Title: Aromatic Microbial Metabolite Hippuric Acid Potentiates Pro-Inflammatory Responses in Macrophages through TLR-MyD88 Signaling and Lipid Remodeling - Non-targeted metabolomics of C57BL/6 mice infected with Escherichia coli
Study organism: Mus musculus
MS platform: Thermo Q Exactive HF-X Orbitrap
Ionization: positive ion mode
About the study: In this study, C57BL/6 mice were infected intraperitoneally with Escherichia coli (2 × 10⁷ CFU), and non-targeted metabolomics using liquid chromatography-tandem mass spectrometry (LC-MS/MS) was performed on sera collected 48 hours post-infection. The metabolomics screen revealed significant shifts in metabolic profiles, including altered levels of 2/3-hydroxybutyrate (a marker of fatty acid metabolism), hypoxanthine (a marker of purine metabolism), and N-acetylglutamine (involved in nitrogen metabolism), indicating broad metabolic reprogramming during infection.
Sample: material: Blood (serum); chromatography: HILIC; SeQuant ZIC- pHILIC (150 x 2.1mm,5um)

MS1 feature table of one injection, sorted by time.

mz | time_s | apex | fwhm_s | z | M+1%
69.137 | 680 | 1.6e6 | 7 | - | -
110.105 | 680 | 1.5e5 | 278 | - | -
164.982 | 680 | 1.3e5 | 25 | - | -
110.142 | 680 | 1.1e5 | 7 | - | -
449.882 | 680 | 1.1e5 | 13 | - | -
167.144 | 680 | 1.1e5 | 20 | - | -
195.123 | 681 | 1.8e6 | 11 | - | -
212.091 | 681 | 7.7e5 | 21 | - | -
64.103 | 681 | 4.2e5 | 8 | - | -
162.985 | 681 | 2.2e5 | 35 | - | -
147.102 | 681 | 1.6e5 | 74 | - | -
114.055 | 681 | 1.6e5 | 71 | - | -
121.065 | 681 | 1.4e5 | 12 | - | -
176.991 | 682 | 2.9e5 | 10 | - | -
176.953 | 682 | 2.7e5 | 16 | - | -
156.102 | 682 | 2.1e5 | 21 | - | -
585.818 | 682 | 1.6e5 | 36 | - | -
270.280 | 682 | 1.4e5 | 16 | - | -
137.025 | 682 | 1.2e5 | 155 | - | -
219.196 | 682 | 1.2e5 | 8 | - | -
220.134 | 682 | 1.1e5 | 25 | - | -
596.853 | 682 | 1.1e5 | 37 | - | -
59.061 | 684 | 5.3e6 | 6 | - | -
173.129 | 684 | 2.5e5 | 20 | - | -
58.065 | 684 | 1.7e5 | 49 | - | -
256.264 | 684 | 1.4e5 | 50 | - | -
82.065 | 684 | 1.3e5 | 9 | - | -
112.158 | 685 | 2.1e6 | 13 | - | -
69.138 | 685 | 1.9e6 | 9 | - | -
93.107 | 685 | 1.7e5 | 11 | - | -
177.128 | 685 | 1.3e5 | 13 | - | -
216.168 | 685 | 1.2e5 | 10 | - | -
704.864 | 686 | 1.2e6 | 95 | - | -
66.116 | 686 | 6.1e5 | 8 | - | -
176.977 | 686 | 5.4e5 | 19 | 1 | 19
186.161 | 686 | 5.1e5 | 35 | - | -
157.989 | 686 | 3.9e5 | 35 | - | -
113.515 | 686 | 3.0e5 | 9 | - | -
112.815 | 686 | 2.5e5 | 11 | - | -
194.982 | 686 | 1.8e5 | 49 | - | -
208.155 | 686 | 1.6e5 | 32 | - | -
97.101 | 686 | 1.2e5 | 16 | - | -
187.097 | 686 | 1.2e5 | 12 | - | -
68.130 | 687 | 5.2e5 | 13 | - | -
64.103 | 687 | 4.2e5 | 8 | - | -
337.260 | 687 | 2.2e5 | 200 | - | -
464.144 | 687 | 1.8e5 | 44 | - | -
393.908 | 687 | 1.5e5 | 31 | - | -
129.066 | 687 | 1.5e5 | 92 | - | -
193.977 | 687 | 1.2e5 | 112 | - | -
177.658 | 687 | 1.1e5 | 12 | - | -
113.154 | 688 | 9.5e5 | 11 | - | -
113.170 | 688 | 6.9e5 | 6 | - | -
113.173 | 688 | 4.8e5 | 8 | - | -
113.168 | 688 | 4.1e5 | 9 | - | -
176.985 | 688 | 2.1e5 | 15 | - | -
356.280 | 688 | 2.1e5 | 46 | - | -
212.113 | 688 | 1.8e5 | 55 | - | -
125.101 | 688 | 1.8e5 | 112 | - | -
200.173 | 688 | 1.5e5 | 323 | - | -
291.641 | 688 | 1.5e5 | 10 | - | -
70.065 | 688 | 1.1e5 | 10 | - | -
210.134 | 689 | 1.9e5 | 28 | - | -
198.186 | 689 | 1.8e5 | 39 | - | -
183.079 | 689 | 1.6e5 | 158 | - | -
232.191 | 689 | 1.6e5 | 46 | - | -
728.809 | 690 | 5.1e5 | 165 | - | -
83.049 | 690 | 2.0e5 | 52 | - | -
194.005 | 690 | 1.9e5 | 36 | - | -
88.040 | 690 | 1.4e5 | 9 | - | -
137.133 | 690 | 1.2e5 | 129 | - | -
180.102 | 690 | 1.2e5 | 42 | - | -
284.295 | 690 | 1.1e5 | 40 | - | -
171.113 | 691 | 5.1e6 | 15 | - | -
352.949 | 691 | 1.8e5 | 20 | - | -
242.159 | 691 | 1.2e5 | 20 | - | -
212.106 | 693 | 2.8e5 | 8 | - | -
194.008 | 693 | 1.6e5 | 7 | - | -
193.993 | 694 | 3.4e5 | 54 | - | -
212.077 | 695 | 1.4e5 | 117 | - | -
190.144 | 695 | 1.2e5 | 11 | - | -
371.102 | 695 | 1.1e5 | 12 | - | -
195.123 | 696 | 1.7e6 | 6 | - | -
86.060 | 696 | 1.3e6 | 6 | - | -
127.076 | 696 | 4.1e5 | 26 | - | -
538.164 | 696 | 1.7e5 | 43 | - | -
614.774 | 696 | 1.4e5 | 16 | - | -
129.055 | 696 | 1.3e5 | 100 | - | -
193.994 | 697 | 3.6e5 | 47 | - | -
392.916 | 697 | 1.1e5 | 14 | - | -
143.071 | 697 | 1.1e5 | 9 | - | -
130.967 | 697 | 1.1e5 | 19 | - | -
212.090 | 698 | 7.5e5 | 30 | - | -
176.967 | 698 | 6.4e5 | 12 | - | -
212.070 | 698 | 2.3e5 | 55 | - | -
86.097 | 698 | 1.1e5 | 8 | - | -
127.087 | 698 | 1.1e5 | 54 | - | -
177.112 | 698 | 1.1e5 | 29 | - | -
82.065 | 698 | 1.0e5 | 26 | - | -
176.953 | 699 | 2.6e5 | 29 | - | -
414.863 | 699 | 1.9e5 | 43 | - | -
108.045 | 699 | 1.5e5 | 105 | - | -
144.066 | 699 | 1.0e5 | 20 | - | -
61.040 | 700 | 2.0e6 | 83 | - | -
74.097 | 700 | 1.8e6 | 22 | - | -
86.060 | 700 | 1.4e6 | 16 | - | -
195.123 | 702 | 1.7e6 | 17 | - | -
176.991 | 702 | 2.5e5 | 36 | - | -
131.163 | 702 | 1.7e5 | 10 | - | -
150.113 | 702 | 1.4e5 | 14 | - | -
219.002 | 702 | 1.3e5 | 55 | - | -
85.076 | 702 | 1.2e5 | 122 | - | -
210.113 | 702 | 1.2e5 | 6 | - | -
217.108 | 703 | 4.9e6 | 37 | - | -
152.129 | 703 | 3.6e6 | 7 | - | -
536.886 | 703 | 3.0e5 | 68 | - | -
352.923 | 703 | 1.9e5 | 9 | - | -
344.229 | 703 | 1.3e5 | 28 | - | -
278.248 | 703 | 1.2e5 | 260 | - | -
165.055 | 703 | 1.2e5 | 45 | - | -
181.123 | 704 | 2.1e5 | 249 | - | -
200.129 | 704 | 1.3e5 | 28 | - | -
180.066 | 704 | 1.1e5 | 11 | - | -
253.180 | 705 | 2.1e5 | 137 | - | -
174.161 | 705 | 1.4e5 | 203 | - | -
114.089 | 705 | 1.4e5 | 17 | - | -
193.159 | 705 | 1.1e5 | 41 | - | -
171.113 | 706 | 5.2e6 | 36 | - | -
217.998 | 706 | 3.7e6 | 111 | - | -
352.923 | 706 | 1.8e5 | 11 | - | -
144.139 | 706 | 1.1e5 | 21 | - | -
172.134 | 707 | 2.8e6 | 124 | - | -
709.672 | 707 | 1.8e5 | 28 | - | -
226.181 | 707 | 1.5e5 | 14 | - | -
219.196 | 707 | 1.3e5 | 42 | - | -
141.114 | 708 | 2.3e6 | 64 | - | -
91.055 | 708 | 2.2e6 | 25 | - | -
186.113 | 708 | 1.4e5 | 134 | - | -
270.280 | 708 | 1.2e5 | 65 | - | -
125.060 | 708 | 1.0e5 | 20 | - | -
140.156 | 709 | 3.1e5 | 14 | - | -
213.185 | 709 | 1.6e5 | 62 | - | -
327.079 | 709 | 1.3e5 | 42 | - | -
117.103 | 709 | 1.1e5 | 25 | - | -
176.979 | 711 | 1.9e5 | 28 | - | -
95.997 | 711 | 1.8e5 | 6 | - | -
191.128 | 711 | 1.1e5 | 39 | - | -
74.097 | 712 | 1.3e6 | 144 | - | -
186.161 | 712 | 4.0e5 | 27 | - | -
176.958 | 712 | 1.3e5 | 28 | - | -
144.081 | 712 | 1.2e5 | 16 | - | -
227.128 | 712 | 1.2e5 | 70 | - | -
70.065 | 712 | 1.1e5 | 10 | - | -
251.001 | 713 | 1.2e5 | 33 | - | -
158.961 | 714 | 1.2e6 | 14 | - | -
371.316 | 714 | 1.2e5 | 16 | - | -
352.923 | 715 | 1.9e5 | 56 | - | -
95.997 | 715 | 1.9e5 | 15 | - | -
105.070 | 715 | 1.6e5 | 9 | - | -
141.128 | 715 | 1.2e5 | 33 | - | -
291.641 | 715 | 1.2e5 | 12 | - | -
151.097 | 716 | 2.1e6 | 54 | - | -
172.134 | 717 | 2.5e6 | 6 | - | -
480.816 | 717 | 1.2e5 | 12 | - | -
149.097 | 717 | 1.1e5 | 21 | - | -
103.087 | 718 | 1.5e5 | 134 | - | -
90.055 | 718 | 1.1e5 | 36 | - | -
127.076 | 720 | 3.9e5 | 10 | - | -
207.175 | 720 | 1.2e5 | 67 | - | -
146.082 | 721 | 1.7e5 | 241 | - | -
208.191 | 721 | 1.2e5 | 25 | - | -
123.056 | 722 | 1.3e5 | 61 | - | -
275.913 | 722 | 1.2e5 | 20 | - | -
86.060 | 723 | 1.4e6 | 155 | - | -
220.134 | 723 | 1.1e5 | 29 | - | -
239.139 | 724 | 4.5e6 | 88 | - | -
195.123 | 724 | 1.6e6 | 18 | - | -
62.060 | 724 | 1.6e6 | 8 | - | -
158.961 | 724 | 1.2e6 | 12 | - | -
212.090 | 724 | 7.8e5 | 23 | - | -
102.055 | 724 | 1.3e5 | 36 | - | -
139.051 | 724 | 1.2e5 | 83 | - | -
124.087 | 724 | 1.2e5 | 33 | - | -
172.134 | 725 | 2.9e6 | 74 | - | -
429.089 | 725 | 1.7e5 | 62 | - | -
105.070 | 725 | 1.4e5 | 7 | - | -
242.158 | 725 | 1.4e5 | 30 | - | -
153.159 | 725 | 1.3e5 | 11 | - | -
127.076 | 726 | 4.1e5 | 23 | - | -
246.134 | 726 | 1.3e5 | 41 | - | -
217.108 | 727 | 5.0e6 | 23 | - | -
162.164 | 727 | 4.0e6 | 9 | 2 | 13
152.128 | 727 | 3.9e6 | 37 | - | -
281.995 | 727 | 1.0e5 | 17 | - | -
75.055 | 727 | 1.0e5 | 52 | - | -
300.646 | 729 | 1.3e5 | 43 | - | -
276.196 | 730 | 1.0e6 | 504 | - | -
212.090 | 730 | 8.9e5 | 50 | - | -
60.081 | 730 | 1.5e5 | 277 | - | -
287.222 | 730 | 1.4e5 | 16 | - | -
